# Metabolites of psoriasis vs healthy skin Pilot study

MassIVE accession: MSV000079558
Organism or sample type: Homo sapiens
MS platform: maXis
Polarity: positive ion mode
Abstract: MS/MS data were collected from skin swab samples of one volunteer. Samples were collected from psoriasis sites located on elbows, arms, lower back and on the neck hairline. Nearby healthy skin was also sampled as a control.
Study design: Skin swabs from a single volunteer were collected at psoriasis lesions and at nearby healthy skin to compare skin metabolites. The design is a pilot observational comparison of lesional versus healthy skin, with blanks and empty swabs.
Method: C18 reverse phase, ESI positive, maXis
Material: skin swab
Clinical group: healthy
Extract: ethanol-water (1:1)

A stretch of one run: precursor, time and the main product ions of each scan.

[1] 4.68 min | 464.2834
127.0715 39
133.0642 71
171.1017 37
173.1351 37
223.1319 36
231.1188 57
241.1472 51
244.1199 37
245.1381 100
249.1122 92
253.1409 50
279.1203 41
294.2108 42
297.1287 53
425.0638 44
427.3210 38
433.2177 38
461.7597 44

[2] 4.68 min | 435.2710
108.0955 23
173.0818 21
185.0493 25
197.0612 22
214.0503 22
221.1499 23
245.1381 55
283.0827 24
289.1386 21
351.9799 22
385.1988 21
399.2325 29
401.1545 26
417.2103 57
418.2201 22
433.2159 28
433.2524 47
435.2686 100

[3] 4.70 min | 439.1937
113.0939 62
133.1000 50
139.0502 47
150.0961 55
153.0896 50
159.1199 49
191.1070 45
202.1175 71
223.1230 48
227.1647 44
233.1755 46
263.1323 60
292.1991 58
293.1786 49
377.2342 47
419.2069 45
437.2216 100
437.2801 60

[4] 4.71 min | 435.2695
107.0872 38
113.0981 32
138.1048 35
157.0454 33
165.1263 29
171.1112 30
227.1218 33
230.1528 32
231.1430 39
245.1391 34
256.0401 32
284.0569 37
319.1923 38
399.2384 77
417.2157 100
418.2208 38
433.2697 57
435.2740 96

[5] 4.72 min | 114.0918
80.0678 12
114.0904 100

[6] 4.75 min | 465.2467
101.0604 15
147.0743 17
149.0596 25
169.1224 21
189.1142 15
193.8539 15
225.1228 12
237.0772 12
251.1711 13
279.1895 14
310.0247 13
353.1369 14
393.2031 14
429.2516 16
432.7007 13
462.2596 13
463.2741 19
465.2463 100

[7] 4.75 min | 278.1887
83.0932 27
91.0533 41
97.0266 36
100.0477 35
103.0546 41
125.1026 50
127.0827 39
149.0215 30
155.0883 36
178.0743 35
179.0852 40
192.0921 33
194.1087 40
205.0749 32
218.1181 31
233.1390 35
261.1324 33
278.1909 100

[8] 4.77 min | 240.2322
95.0880 47
95.1015 36
97.1049 25
109.1190 60
117.0883 34
163.0806 43
187.0042 31
187.0314 20
203.1380 14
222.0286 4
223.0576 23
223.1616 22
240.2341 100

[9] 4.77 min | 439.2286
140.0765 27
202.1080 27
219.0910 25
251.1334 25
253.1505 28
307.1646 39
320.1982 31
339.1022 32
349.1845 25
358.1720 31
361.2335 34
363.7466 32
377.2381 34
379.6900 28
392.1750 26
404.2583 27
420.2169 29
439.2304 100

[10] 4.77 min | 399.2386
119.0865 74
121.0667 81
137.0614 79
139.0783 69
149.0555 99
152.1171 94
164.1035 73
167.1068 75
179.1052 82
205.1205 88
211.1287 71
244.1572 68
245.1418 95
251.1176 70
256.0688 100
365.1926 70
366.2723 71
367.2507 68

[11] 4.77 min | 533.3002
96.9130 41
104.1047 42
127.0782 42
155.1181 42
214.1755 42
227.1288 62
293.1684 58
293.2093 52
345.7088 48
379.1991 77
391.1089 50
477.3228 42
497.3200 43
507.4926 46
512.3228 42
515.2875 50
530.3787 100
531.2910 64

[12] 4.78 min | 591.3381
136.0496 40
139.1111 38
150.1034 43
171.1008 34
189.1307 45
209.1132 38
217.1650 48
227.1258 79
257.2089 54
285.0360 35
310.2033 41
342.1805 36
373.1948 35
403.2397 36
431.2835 38
573.3443 42
589.2103 36
591.3433 100

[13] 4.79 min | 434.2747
109.1023 51
125.0982 72
155.1156 42
172.0825 44
172.1060 41
189.1121 71
227.1283 59
229.1533 52
232.7355 50
244.2131 47
245.1404 80
265.1343 54
351.1449 42
357.1455 58
373.1948 50
396.2721 44
399.2392 100
401.2142 53

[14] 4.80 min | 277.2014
83.0480 37
91.0530 70
99.0817 43
105.0684 46
117.0775 82
169.1018 38
171.1352 100
185.0412 50
187.0423 52
190.1600 54
191.0850 68
192.0948 45
205.1176 57
207.0897 52
218.1034 59
249.1086 92
259.1573 38
267.0801 54

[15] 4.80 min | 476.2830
129.0941 51
140.0671 54
147.9025 55
173.1037 58
173.1324 51
179.1105 63
183.1027 53
193.1295 52
215.1016 51
217.1444 58
227.1272 52
245.1393 56
271.1554 100
288.9223 57
321.1558 55
441.2483 81
442.2444 63
473.1710 50

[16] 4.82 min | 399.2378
93.0711 34
99.0452 37
114.0897 34
143.1019 40
143.1257 38
147.1202 34
163.1093 38
206.0583 53
209.1173 36
211.1345 100
225.1259 37
305.1750 38
315.0751 35
340.2050 39
345.9306 36
353.1744 36
357.1456 40
397.2261 38

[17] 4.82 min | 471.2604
97.0991 38
109.1065 38
125.0971 57
163.1112 100
189.1116 42
197.1297 60
227.1273 48
228.1418 35
245.1363 65
310.1753 38
349.2180 36
373.1948 40
383.3089 41
405.3142 42
439.3216 39
453.2479 92
453.3093 67
469.2352 44

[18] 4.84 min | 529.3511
125.0989 26
149.1309 32
151.1135 30
180.1310 28
211.1375 28
239.1695 27
261.2611 27
263.1701 33
320.2233 35
381.2839 32
385.2224 35
473.2885 26
478.3181 30
481.1527 30
494.3166 32
497.2863 26
527.7908 27
529.3495 100

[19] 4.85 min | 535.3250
99.0442 31
125.0627 32
177.0534 29
184.0758 51
195.0961 29
204.1594 28
207.1042 35
211.1288 29
253.1411 32
261.0844 30
275.1255 28
335.1748 40
337.1759 30
363.2806 33
467.1538 29
518.3273 55
533.3074 59
535.3170 100

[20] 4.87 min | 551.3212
104.1068 57
175.0394 73
211.0983 81
275.1651 82
307.1753 55
310.1719 59
339.2305 57
393.2213 63
395.4655 56
396.1734 60
425.1051 59
465.1366 59
483.1476 63
493.2986 57
526.9053 62
549.2985 90
549.4193 57
551.3171 100

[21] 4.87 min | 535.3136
84.0875 47
119.0888 59
164.1112 51
166.8192 52
184.0853 41
208.1497 49
212.1410 47
328.2342 43
353.2007 47
361.1656 46
393.2231 42
420.0990 44
437.2719 42
477.2710 63
533.2781 42
533.3152 82
533.3519 60
535.3126 100

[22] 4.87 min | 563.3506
83.0498 54
158.9871 57
167.1043 78
171.1035 100
213.0802 64
213.1156 53
217.1494 68
347.2150 84
371.1400 82
371.8406 62
373.1940 68
387.2345 60
508.1559 59
525.2789 98
543.3867 73
561.3013 62
561.3407 83
563.3483 82

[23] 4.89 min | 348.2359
137.0951 53
139.1136 56
153.0896 59
155.1107 65
159.0724 56
163.1550 53
169.0269 54
189.1110 100
203.1410 56
236.1234 57
244.1604 53
255.2075 57
257.0528 48
287.1680 54
293.2502 59
308.1620 50
313.2054 95
331.2448 58

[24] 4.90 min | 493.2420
95.0465 6
125.0915 6
137.0950 6
137.1276 6
191.1125 6
245.0682 7
248.1213 6
261.0458 6
265.1473 6
293.1820 6
315.1986 6
321.1273 6
347.2185 7
428.2709 6
473.2788 7
491.2570 7
491.3016 10
493.2410 100

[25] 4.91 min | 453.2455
135.0797 11
137.1276 10
140.0647 9
159.1174 9
168.0719 8
183.0966 8
205.1177 9
213.0917 10
228.1296 9
267.1711 10
291.1534 8
337.1903 9
388.2520 9
411.2027 10
433.1682 8
435.2601 9
438.2680 13
453.2449 100

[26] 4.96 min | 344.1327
91.0530 45
99.0817 52
121.0842 56
127.0446 53
140.0412 48
155.0670 73
162.0674 48
186.0443 50
189.1361 46
199.1429 44
203.0898 44
214.0852 56
227.0568 44
262.0681 54
273.0618 47
283.1729 60
322.1148 57
344.1344 100

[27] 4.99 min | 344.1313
99.0442 16
127.0917 19
156.0778 18
157.0903 15
170.0857 15
179.1026 15
214.0854 16
215.1426 16
227.1948 21
236.0867 17
251.0790 19
270.0971 18
273.0324 15
291.0693 15
313.0530 15
326.0266 15
339.1133 16
344.1307 100

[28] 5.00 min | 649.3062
155.0715 42
156.0771 15
173.0792 20
200.1178 10
217.1061 50
228.1314 10
261.1368 21
262.1392 11
316.2825 24
317.2881 12
339.2855 11
349.1960 10
351.1937 10
360.6861 9
389.1855 18
613.3188 13
639.2807 11
649.3048 100

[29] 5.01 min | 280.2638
97.0991 17
127.0380 11
149.0290 10
167.0761 10
179.1745 12
191.1044 14
195.0906 18
207.1042 10
233.0603 12
233.9717 13
248.2311 12
249.2406 12
262.2533 14
263.2302 15
263.2701 10
271.8054 14
274.9179 16
280.2609 100

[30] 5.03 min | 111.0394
79.0173 100
87.0055 14
88.0240 89
97.0297 53
99.0132 52
106.0366 42
109.0422 48
